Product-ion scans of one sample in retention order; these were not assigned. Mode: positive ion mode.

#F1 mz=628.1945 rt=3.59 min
mz <- c(223.0652, 266.9991, 281.0529, 297.0818, 341.0234, 355.0690, 371.1009, 429.0810, 445.1191, 628.1968)
intensity <- c(297, 235, 249, 177, 178, 853, 999, 279, 336, 478)

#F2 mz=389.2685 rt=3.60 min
mz <- c(116.9682, 134.9783, 149.0228, 152.9898, 195.0366, 371.0531, 389.2701)
intensity <- c(300, 47, 69, 20, 999, 191, 12)

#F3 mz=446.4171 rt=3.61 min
mz <- c(116.9682, 159.1150, 184.0728, 313.2719, 384.3761, 386.2748, 387.2435, 407.7703, 428.3948, 446.4173)
intensity <- c(22, 25, 117, 95, 253, 26, 27, 109, 28, 999)

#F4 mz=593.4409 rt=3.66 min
mz <- c(89.0611, 133.0868, 177.1111, 195.0347, 217.0191, 399.2488, 533.2342, 551.2421, 584.9283, 593.4352)
intensity <- c(51, 67, 60, 120, 57, 135, 93, 50, 198, 999)

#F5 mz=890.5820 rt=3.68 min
mz <- c(184.0737, 478.3214, 791.5663, 814.5573, 831.4829, 832.5671, 854.5519, 872.5405, 872.5676, 890.5747)
intensity <- c(109, 23, 34, 36, 26, 228, 15, 23, 60, 999)

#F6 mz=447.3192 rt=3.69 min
mz <- c(59.0626, 116.9692, 134.9801, 152.9866, 184.0778, 195.0362, 253.0889, 371.0529, 389.0628, 429.3716)
intensity <- c(213, 92, 38, 40, 102, 999, 552, 144, 137, 42)

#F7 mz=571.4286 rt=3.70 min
mz <- c(89.0614, 116.9697, 133.0848, 134.9751, 177.1126, 195.0354, 467.2044, 513.2755, 562.9137, 571.4274)
intensity <- c(55, 119, 110, 47, 99, 999, 58, 71, 344, 937)

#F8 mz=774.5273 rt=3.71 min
mz <- c(184.0726, 339.2908, 597.4845, 615.4946, 633.4993, 738.4964, 754.0838, 756.5153, 772.0372, 774.5246)
intensity <- c(136, 6, 12, 61, 59, 32, 8, 224, 10, 999)

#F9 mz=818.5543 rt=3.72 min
mz <- c(184.0725, 339.2889, 460.2576, 615.4944, 641.5032, 659.5176, 764.5126, 782.5321, 800.5543, 818.5663)
intensity <- c(129, 12, 11, 12, 16, 37, 19, 58, 255, 999)

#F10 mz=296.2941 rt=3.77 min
mz <- c(116.9647, 149.0237, 166.0056, 184.0227, 195.0355, 196.0401, 197.0394, 261.2616, 279.1540, 296.2954)
intensity <- c(87, 294, 90, 128, 157, 108, 99, 93, 130, 999)

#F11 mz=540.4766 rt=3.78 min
mz <- c(100.1122, 165.0885, 195.0371, 327.2025, 480.2692, 505.3808, 522.4097, 523.3093, 523.3730, 523.3969)
intensity <- c(999, 128, 181, 324, 160, 187, 137, 197, 122, 180)

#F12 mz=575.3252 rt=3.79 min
mz <- c(100.1174, 195.0354, 217.0187, 217.0432, 239.0023, 381.2694, 381.2935, 515.2299, 530.3460, 575.3311)
intensity <- c(36, 47, 999, 14, 63, 26, 150, 33, 30, 288)

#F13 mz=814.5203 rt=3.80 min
mz <- c(184.0729, 339.2886, 393.2993, 475.3396, 637.4810, 655.4955, 673.4996, 755.4804, 778.5085, 796.5230)
intensity <- c(433, 159, 82, 61, 174, 333, 746, 75, 251, 999)

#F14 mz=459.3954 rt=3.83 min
mz <- c(59.0633, 135.1159, 159.1194, 163.1522, 257.2181, 401.3379, 424.3647, 424.3979, 442.3698, 459.3961)
intensity <- c(995, 49, 52, 39, 42, 35, 340, 42, 181, 999)

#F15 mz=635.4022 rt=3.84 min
mz <- c(116.9679, 184.0736, 185.0761, 195.0358, 383.3077, 441.3177, 478.3275, 493.3792, 509.3055, 635.4082)
intensity <- c(60, 235, 66, 999, 29, 20, 16, 22, 27, 170)

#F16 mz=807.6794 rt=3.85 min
mz <- c(184.0732, 407.3118, 407.3454, 425.3589, 771.5406, 789.5008, 789.5394, 789.5735, 790.5207, 807.6781)
intensity <- c(151, 588, 321, 214, 34, 32, 92, 28, 34, 999)

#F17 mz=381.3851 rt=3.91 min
mz <- c(195.0348, 219.8817, 238.9948, 260.9621, 321.2104, 322.2129, 336.3331, 339.2201, 363.3032, 381.3803)
intensity <- c(259, 77, 178, 94, 717, 135, 101, 98, 105, 999)

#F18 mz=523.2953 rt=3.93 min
mz <- c(117.0697, 177.1123, 184.0709, 195.0376, 310.3102, 311.3133, 325.1974, 329.3232, 401.2266, 403.2112)
intensity <- c(999, 228, 895, 258, 325, 266, 247, 577, 288, 337)

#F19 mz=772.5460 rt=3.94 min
mz <- c(184.0733, 339.2870, 517.3882, 595.4782, 613.4802, 631.4911, 736.4814, 754.5322)
intensity <- c(334, 19, 16, 15, 168, 86, 39, 999)

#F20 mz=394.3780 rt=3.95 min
mz <- c(59.0629, 100.1145, 113.0643, 195.1212, 232.9825, 270.2772, 293.0055, 293.1738, 377.3300, 394.3788)
intensity <- c(999, 19, 26, 63, 41, 54, 52, 16, 61, 311)

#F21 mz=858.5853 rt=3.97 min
mz <- c(184.0732, 504.3429, 522.3522, 822.5603, 840.5677, 855.8218, 858.5801)
intensity <- c(104, 104, 5, 26, 120, 6, 999)

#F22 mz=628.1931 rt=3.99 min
mz <- c(223.0638, 266.9991, 281.0512, 297.0811, 341.0186, 355.0697, 371.1010, 429.0892, 445.1191, 628.1934)
intensity <- c(237, 168, 196, 77, 174, 934, 999, 149, 272, 473)

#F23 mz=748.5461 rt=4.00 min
mz <- c(184.0728, 185.0753, 413.2675, 589.4802, 607.4898, 712.4951, 730.5325, 746.1471, 748.5446)
intensity <- c(234, 5, 9, 40, 16, 7, 273, 9, 999)

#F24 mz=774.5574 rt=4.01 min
mz <- c(184.0733, 339.2886, 411.0430, 589.4817, 597.4803, 615.4934, 633.5054, 738.5047, 756.5403, 774.5526)
intensity <- c(178, 9, 6, 6, 9, 158, 55, 16, 327, 999)

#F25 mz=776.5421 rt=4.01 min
mz <- c(184.0727, 185.0795, 591.4957, 599.4706, 617.5026, 635.4794, 635.5181, 740.5131, 758.5292, 776.5416)
intensity <- c(180, 7, 17, 6, 42, 13, 16, 14, 241, 999)

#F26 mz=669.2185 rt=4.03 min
mz <- c(59.0630, 184.0787, 195.0369, 279.0927, 441.9868, 609.0826, 617.9963, 635.0216, 651.4548, 669.2195)
intensity <- c(290, 38, 111, 151, 54, 35, 67, 45, 39, 999)

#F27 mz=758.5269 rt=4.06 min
mz <- c(184.0727, 339.2896, 341.3052, 393.2967, 581.4501, 599.4661, 617.4789, 722.4697, 740.5112, 758.5242)
intensity <- c(202, 32, 10, 12, 31, 164, 60, 38, 517, 999)

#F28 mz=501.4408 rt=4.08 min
mz <- c(59.0631, 111.0913, 184.0763, 195.0340, 307.3081, 321.2107, 381.2276, 397.0109, 441.3290, 501.4404)
intensity <- c(463, 744, 104, 36, 90, 69, 25, 102, 363, 999)

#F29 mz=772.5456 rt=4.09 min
mz <- c(184.0723, 339.2850, 595.4677, 613.4778, 631.4913, 736.4868, 754.5319, 755.5862, 770.0577, 772.5378)
intensity <- c(222, 10, 12, 91, 68, 13, 539, 10, 8, 999)

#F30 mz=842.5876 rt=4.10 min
mz <- c(184.0718, 450.3314, 452.3433, 657.4977, 683.5211, 701.5307, 783.4484, 806.5280, 806.5664, 824.5663)
intensity <- c(541, 54, 72, 50, 49, 99, 46, 61, 136, 999)

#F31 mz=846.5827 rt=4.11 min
mz <- c(184.0726, 339.2886, 492.3406, 506.3555, 788.5452, 810.4930, 810.5231, 810.5577, 828.5539, 846.5773)
intensity <- c(131, 9, 35, 8, 14, 8, 8, 16, 189, 999)

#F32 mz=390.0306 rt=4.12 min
mz <- c(116.9656, 117.9714, 134.9789, 149.0247, 195.0373, 196.0406, 266.9589, 355.2796, 355.3067, 372.0574)
intensity <- c(296, 209, 59, 227, 919, 999, 66, 76, 38, 404)

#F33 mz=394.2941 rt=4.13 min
mz <- c(149.0237, 150.0269, 151.0289, 152.0312, 168.0378, 169.0388, 170.0414, 281.1662, 282.1705, 394.2949)
intensity <- c(612, 796, 999, 368, 100, 149, 69, 73, 73, 422)

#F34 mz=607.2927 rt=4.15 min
mz <- c(217.0188, 235.0255, 301.1404, 413.2669, 466.3974, 489.2666, 547.2048, 607.2938)
intensity <- c(509, 11, 32, 999, 47, 17, 11, 309)

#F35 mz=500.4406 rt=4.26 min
mz <- c(55.0572, 59.0638, 83.0879, 100.1134, 440.3229, 441.9881, 465.3047, 465.3624, 483.3152, 500.4426)
intensity <- c(22, 45, 77, 816, 31, 38, 25, 36, 39, 999)

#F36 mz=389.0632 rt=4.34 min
mz <- c(116.9685, 134.9795, 152.9896, 195.0364, 329.0078, 371.0545, 389.0642)
intensity <- c(293, 45, 18, 999, 20, 205, 62)

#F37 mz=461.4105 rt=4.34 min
mz <- c(59.0627, 184.0722, 195.0347, 243.1760, 329.2787, 401.3449, 426.3816, 426.4130, 444.2704, 461.4101)
intensity <- c(441, 138, 88, 37, 43, 515, 74, 37, 176, 999)

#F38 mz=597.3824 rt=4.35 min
mz <- c(116.9670, 195.0358, 196.0374, 385.3371, 385.3537, 403.2026, 493.2389, 537.2332, 579.3943, 580.4734)
intensity <- c(81, 999, 33, 30, 56, 61, 30, 31, 32, 40)

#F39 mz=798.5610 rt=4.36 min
mz <- c(184.0728, 339.2902, 391.2838, 615.4766, 639.4948, 657.5056, 680.4263, 739.4702, 762.5048, 780.5311)
intensity <- c(371, 45, 55, 59, 267, 177, 35, 82, 47, 999)

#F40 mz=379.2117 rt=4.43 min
mz <- c(149.0238, 195.0345, 196.9379, 214.9543, 217.0186, 258.9591, 258.9701, 279.0912, 280.0990, 318.9822)
intensity <- c(199, 227, 152, 452, 474, 196, 306, 181, 999, 194)

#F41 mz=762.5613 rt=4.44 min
mz <- c(184.0731, 185.0754, 311.2586, 577.5365, 603.4908, 621.4865, 621.5255, 744.5461, 745.5033, 762.5549)
intensity <- c(185, 9, 9, 7, 49, 47, 13, 282, 8, 999)

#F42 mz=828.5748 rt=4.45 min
mz <- c(184.0730, 625.5160, 643.5240, 768.4445, 770.5285, 796.5326, 810.5524, 810.5759, 825.9026, 828.5643)
intensity <- c(128, 13, 28, 19, 129, 14, 101, 35, 14, 999)

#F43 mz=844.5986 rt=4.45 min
mz <- c(184.0731, 641.5091, 661.4778, 667.5281, 768.5447, 785.4672, 786.5417, 808.5685, 826.5865, 844.5938)
intensity <- c(143, 9, 20, 7, 7, 27, 10, 25, 170, 999)

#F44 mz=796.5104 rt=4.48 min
mz <- c(184.0735, 339.2890, 613.4760, 637.4778, 655.4902, 737.4687, 778.5275)
intensity <- c(428, 39, 836, 58, 404, 999, 280)

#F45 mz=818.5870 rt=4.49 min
mz <- c(184.0735, 341.3024, 635.4614, 641.5063, 659.5184, 677.5334, 760.5546, 782.5352, 800.5715, 818.5805)
intensity <- c(159, 19, 13, 32, 32, 20, 16, 42, 240, 999)

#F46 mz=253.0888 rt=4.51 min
mz <- c(59.0631, 88.9386, 114.9521, 116.9688, 134.9792, 152.9890, 195.0362, 253.0903)
intensity <- c(380, 21, 22, 678, 54, 31, 999, 100)

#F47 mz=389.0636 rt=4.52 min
mz <- c(116.9688, 134.9791, 152.9899, 195.0365, 329.0096, 371.0540, 389.0651)
intensity <- c(300, 42, 17, 999, 11, 199, 64)

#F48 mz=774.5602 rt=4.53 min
mz <- c(184.0735, 185.0760, 437.4445, 615.4937, 633.5052, 756.5503, 774.5579)
intensity <- c(278, 7, 23, 39, 17, 653, 999)

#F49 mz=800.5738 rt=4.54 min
mz <- c(184.0733, 339.2889, 463.3399, 517.3931, 623.5031, 641.5125, 659.5215, 764.5211, 782.5650, 800.5661)
intensity <- c(200, 16, 12, 7, 19, 94, 32, 22, 561, 999)

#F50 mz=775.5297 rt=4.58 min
mz <- c(100.1125, 184.0729, 185.0761, 437.4441, 438.4493, 616.4965, 634.5128, 739.5071, 757.5527, 773.0723)
intensity <- c(24, 391, 59, 25, 35, 59, 16, 14, 999, 12)

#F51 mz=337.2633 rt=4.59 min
mz <- c(59.0634, 116.9758, 143.1199, 201.0502, 214.9557, 216.9584, 238.0901, 278.0273, 279.0916, 279.1132)
intensity <- c(326, 102, 76, 269, 139, 372, 463, 158, 999, 158)

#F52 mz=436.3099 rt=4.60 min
mz <- c(98.9760, 149.0233, 195.0380, 275.1695, 374.2722, 376.2882, 391.2861, 394.2944, 419.3145, 436.3099)
intensity <- c(26, 43, 15, 22, 57, 619, 40, 128, 73, 999)

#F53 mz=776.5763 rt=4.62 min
mz <- c(184.0732, 185.0752, 617.5115, 635.5270, 758.5634, 774.0627, 776.5742)
intensity <- c(221, 8, 41, 12, 322, 5, 999)

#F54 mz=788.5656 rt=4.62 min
mz <- c(184.0735, 185.0758, 311.2581, 363.2891, 603.5309, 629.5279, 647.4976, 753.5127, 770.5605, 788.5567)
intensity <- c(197, 8, 12, 11, 7, 9, 21, 8, 292, 999)

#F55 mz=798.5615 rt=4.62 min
mz <- c(184.0731, 339.2893, 615.4892, 639.4947, 657.5058, 739.4848, 762.5131, 780.5504, 798.5576)
intensity <- c(209, 9, 24, 35, 40, 30, 7, 651, 999)

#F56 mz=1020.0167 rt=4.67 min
mz <- c(184.0796, 343.2502, 343.3482, 344.3499, 345.3539, 681.6839, 682.5038, 682.6837, 825.5781, 1020.0176)
intensity <- c(22, 26, 23, 999, 556, 350, 24, 727, 37, 220)

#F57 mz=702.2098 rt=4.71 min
mz <- c(223.0633, 266.9997, 281.0508, 341.0174, 355.0698, 371.1012, 429.0869, 445.1184, 667.1716, 702.2104)
intensity <- c(148, 134, 197, 310, 729, 643, 472, 474, 134, 999)

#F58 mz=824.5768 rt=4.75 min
mz <- c(184.0730, 325.2734, 385.2733, 641.5065, 665.5109, 683.5177, 765.4978, 806.5646, 807.5137, 824.5714)
intensity <- c(142, 36, 29, 113, 14, 14, 116, 511, 17, 999)

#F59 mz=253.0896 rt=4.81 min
mz <- c(59.0631, 88.9380, 114.9524, 116.9683, 134.9789, 152.9887, 195.0366, 253.0900)
intensity <- c(378, 39, 41, 738, 54, 25, 999, 97)

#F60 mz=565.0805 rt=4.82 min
mz <- c(116.9680, 159.0162, 195.0356, 268.9496, 310.9972, 329.0068, 353.0393, 369.8796, 371.0545, 565.0826)
intensity <- c(33, 17, 276, 35, 51, 123, 22, 20, 999, 98)

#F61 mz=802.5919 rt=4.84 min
mz <- c(184.0734, 185.0759, 642.4092, 643.5269, 661.4803, 661.5356, 766.5345, 784.5796, 800.0112, 802.5900)
intensity <- c(224, 7, 5, 35, 6, 12, 8, 439, 6, 999)

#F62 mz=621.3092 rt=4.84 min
mz <- c(215.1436, 223.0516, 271.2019, 279.1153, 335.1756, 397.0630, 453.1173, 509.1836, 565.2478, 621.3055)
intensity <- c(18, 41, 39, 52, 52, 28, 79, 256, 176, 999)

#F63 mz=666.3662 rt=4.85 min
mz <- c(100.1165, 184.0730, 279.1212, 433.1382, 509.1888, 509.2074, 565.2399, 621.3048, 631.4896, 666.3687)
intensity <- c(17, 39, 23, 30, 38, 28, 92, 781, 28, 999)

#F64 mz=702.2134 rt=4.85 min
mz <- c(223.0631, 266.9996, 281.0527, 341.0170, 355.0710, 371.1009, 429.0859, 445.1208, 667.1741, 702.2106)
intensity <- c(145, 117, 182, 279, 654, 619, 467, 410, 153, 999)

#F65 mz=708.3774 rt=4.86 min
mz <- c(88.0772, 184.0729, 311.2578, 339.2890, 549.4788, 567.4973, 621.3132, 655.4940, 673.4974, 708.3842)
intensity <- c(104, 133, 55, 111, 79, 124, 96, 115, 108, 999)

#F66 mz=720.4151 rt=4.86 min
mz <- c(100.1130, 184.0730, 185.0767, 535.4630, 621.3129, 662.5326, 702.5640, 703.4696, 718.2917, 720.4132)
intensity <- c(103, 185, 29, 22, 76, 33, 17, 17, 15, 999)

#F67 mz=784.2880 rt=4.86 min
mz <- c(100.1124, 184.0729, 339.2868, 599.4987, 601.4735, 625.5117, 643.5213, 726.4977, 766.5341, 784.2932)
intensity <- c(62, 584, 49, 67, 84, 715, 180, 50, 999, 277)

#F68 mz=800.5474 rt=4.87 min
mz <- c(184.0734, 339.2885, 517.3869, 623.4996, 640.3945, 641.5115, 659.5222, 682.4373, 764.5186, 782.5631)
intensity <- c(424, 32, 40, 21, 47, 151, 61, 15, 28, 999)

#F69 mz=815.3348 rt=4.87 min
mz <- c(184.0734, 195.0356, 600.3619, 603.0236, 621.0329, 656.5103, 674.5023, 780.5133, 797.5590, 815.3347)
intensity <- c(542, 999, 83, 94, 111, 87, 96, 167, 566, 961)

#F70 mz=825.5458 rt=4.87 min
mz <- c(184.0740, 185.0763, 641.5178, 642.5137, 666.5031, 684.5301, 765.4954, 766.5002, 807.5682, 822.8995)
intensity <- c(304, 57, 22, 179, 28, 24, 31, 275, 999, 25)

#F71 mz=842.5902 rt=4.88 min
mz <- c(184.0732, 683.5208, 700.4526, 701.5271, 783.4550, 784.5475, 806.5660, 824.5741, 842.5859)
intensity <- c(127, 6, 19, 6, 7, 26, 6, 126, 999)

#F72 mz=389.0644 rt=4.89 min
mz <- c(116.9687, 134.9785, 152.9885, 195.0366, 329.0058, 371.0546, 389.0627)
intensity <- c(314, 42, 22, 999, 12, 169, 39)

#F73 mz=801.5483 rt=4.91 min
mz <- c(184.0738, 185.0764, 518.3942, 641.4042, 642.5142, 660.5280, 765.5233, 782.5721, 783.5676, 799.0063)
intensity <- c(445, 66, 31, 32, 133, 67, 23, 19, 999, 24)

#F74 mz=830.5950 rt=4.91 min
mz <- c(184.0740, 341.3041, 627.5388, 645.5358, 671.5203, 770.5303, 772.5458, 812.5153, 812.5679, 830.5860)
intensity <- c(139, 16, 24, 29, 17, 18, 391, 24, 132, 999)

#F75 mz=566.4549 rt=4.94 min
mz <- c(86.1005, 104.1061, 116.9706, 184.0693, 195.0380, 196.0408, 371.0567, 372.0594, 549.4810, 566.4518)
intensity <- c(16, 39, 32, 42, 85, 35, 136, 230, 39, 999)

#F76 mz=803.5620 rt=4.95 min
mz <- c(184.0733, 185.0754, 644.5266, 662.5378, 784.5812, 785.5840, 801.0172)
intensity <- c(446, 71, 24, 14, 13, 999, 24)

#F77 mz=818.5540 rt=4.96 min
mz <- c(184.0728, 341.3037, 477.3564, 641.5102, 659.5197, 677.5310, 760.5492, 782.5351, 800.5422, 818.5613)
intensity <- c(72, 59, 27, 102, 62, 45, 26, 54, 154, 999)

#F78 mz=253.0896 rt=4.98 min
mz <- c(59.0630, 88.9374, 114.9528, 116.9684, 134.9784, 152.9888, 195.0359, 253.0898)
intensity <- c(404, 23, 28, 687, 58, 22, 999, 114)

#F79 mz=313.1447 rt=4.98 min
mz <- c(65.0400, 91.0550, 119.0816, 121.0258, 149.0221, 151.0682, 205.0836, 295.1949, 296.1705, 313.1455)
intensity <- c(33, 999, 30, 46, 729, 34, 360, 71, 71, 108)

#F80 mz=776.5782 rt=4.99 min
mz <- c(124.9996, 184.0735, 185.0763, 758.5672, 774.0851, 776.5739)
intensity <- c(7, 255, 8, 199, 13, 999)

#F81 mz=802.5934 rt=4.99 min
mz <- c(184.0736, 643.5274, 661.5324, 784.5813, 800.0147, 802.5889)
intensity <- c(258, 12, 10, 596, 10, 999)

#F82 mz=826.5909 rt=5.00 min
mz <- c(184.0735, 185.0778, 549.4863, 641.5121, 642.5107, 643.5169, 767.5035, 808.5826, 809.5194, 826.5873)
intensity <- c(177, 7, 69, 27, 7, 33, 42, 506, 13, 999)

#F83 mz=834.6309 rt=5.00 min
mz <- c(184.0737, 341.3057, 574.4915, 651.4928, 758.5680, 775.4868, 775.5744, 776.5781, 816.5347, 816.5585)
intensity <- c(123, 22, 26, 33, 66, 39, 35, 999, 21, 25)

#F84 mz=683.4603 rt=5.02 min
mz <- c(59.0633, 195.0322, 195.0414, 313.2729, 314.2755, 371.0557, 489.4055, 624.4436, 666.5197, 683.4587)
intensity <- c(198, 58, 17, 53, 21, 86, 26, 30, 77, 999)

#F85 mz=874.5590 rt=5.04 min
mz <- c(184.0719, 375.2894, 385.2725, 518.1682, 691.5260, 775.5623, 816.5690, 839.5066, 856.5844, 857.5328)
intensity <- c(532, 878, 844, 231, 140, 462, 999, 154, 413, 382)

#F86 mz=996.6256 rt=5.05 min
mz <- c(184.0714, 784.5805, 801.5846, 802.4802, 802.5129, 802.5887, 978.6469)
intensity <- c(72, 382, 40, 11, 11, 999, 11)

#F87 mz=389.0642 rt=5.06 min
mz <- c(116.9686, 134.9790, 152.9906, 195.0365, 329.0074, 371.0541, 389.0658)
intensity <- c(302, 40, 18, 999, 15, 183, 63)

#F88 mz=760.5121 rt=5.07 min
mz <- c(184.0742, 339.2925, 341.3038, 496.3397, 601.5174, 619.5064, 702.5009, 740.1509, 742.5363)
intensity <- c(397, 12, 16, 15, 557, 147, 121, 10, 999)

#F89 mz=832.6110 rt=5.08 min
mz <- c(184.0743, 641.5190, 673.5069, 673.5469, 691.5254, 756.5530, 773.4699, 774.5621, 814.5510, 814.6280)
intensity <- c(142, 11, 15, 23, 25, 30, 19, 999, 48, 10)

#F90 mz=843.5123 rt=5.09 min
mz <- c(184.0736, 185.0758, 339.2888, 385.2711, 407.2554, 459.2489, 505.2311, 649.4626, 825.5765, 843.5106)
intensity <- c(575, 81, 160, 123, 167, 289, 999, 81, 318, 119)

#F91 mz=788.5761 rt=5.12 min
mz <- c(184.0730, 313.2726, 361.2743, 363.2877, 599.5000, 629.5104, 647.5277, 770.5607, 771.5127, 788.5722)
intensity <- c(167, 20, 19, 10, 73, 24, 12, 192, 22, 999)

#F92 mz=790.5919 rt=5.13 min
mz <- c(184.0726, 311.2571, 337.2726, 339.2885, 365.3032, 601.5142, 755.5151, 772.5785, 773.5297, 790.5856)
intensity <- c(178, 95, 251, 269, 106, 31, 34, 269, 138, 999)

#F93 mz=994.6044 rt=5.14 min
mz <- c(184.0732, 782.5645, 799.5465, 800.5737, 994.6001)
intensity <- c(70, 265, 10, 999, 211)

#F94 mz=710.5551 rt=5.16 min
mz <- c(339.2875, 341.2985, 341.3192, 393.2679, 569.4374, 569.4636, 651.4451, 657.5007, 675.5182, 710.5605)
intensity <- c(999, 60, 77, 76, 69, 165, 95, 128, 368, 706)

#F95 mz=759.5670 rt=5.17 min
mz <- c(184.0741, 185.0755, 573.4864, 574.4867, 600.5054, 617.5056, 618.5155, 699.5251, 741.5213)
intensity <- c(808, 140, 44, 97, 209, 57, 999, 39, 230)

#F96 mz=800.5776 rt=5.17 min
mz <- c(125.0002, 184.0737, 339.2899, 641.5093, 659.5217, 782.5658, 798.0080, 800.5731)
intensity <- c(5, 221, 6, 24, 10, 485, 14, 999)

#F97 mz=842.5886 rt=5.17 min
mz <- c(184.0733, 522.3541, 620.3961, 639.4941, 784.5598, 806.5732, 824.5776, 842.5865)
intensity <- c(130, 6, 7, 6, 10, 8, 102, 999)

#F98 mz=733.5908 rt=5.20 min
mz <- c(184.0729, 185.0785, 574.4907, 592.4904, 592.5139, 675.5422, 715.5115)
intensity <- c(379, 12, 17, 25, 20, 999, 16)

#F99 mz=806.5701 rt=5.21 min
mz <- c(184.0745, 339.2863, 621.5402, 623.4629, 647.5016, 665.5148, 747.4579, 748.5429, 788.5226, 788.5858)
intensity <- c(310, 60, 61, 90, 330, 357, 144, 999, 485, 61)

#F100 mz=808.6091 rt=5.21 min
mz <- c(184.0732, 478.3325, 496.3328, 623.4997, 625.4731, 649.5220, 667.5257, 749.4609, 750.5599, 790.5340)
intensity <- c(271, 21, 34, 842, 72, 159, 75, 121, 999, 244)

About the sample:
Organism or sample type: Homo sapiens
This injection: material: cultured liver cells; strain: HepG2; method: positive mode QTOF
Project: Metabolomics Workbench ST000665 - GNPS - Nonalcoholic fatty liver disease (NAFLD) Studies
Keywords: Metabolomics Workbench, ST000665, MS analysis
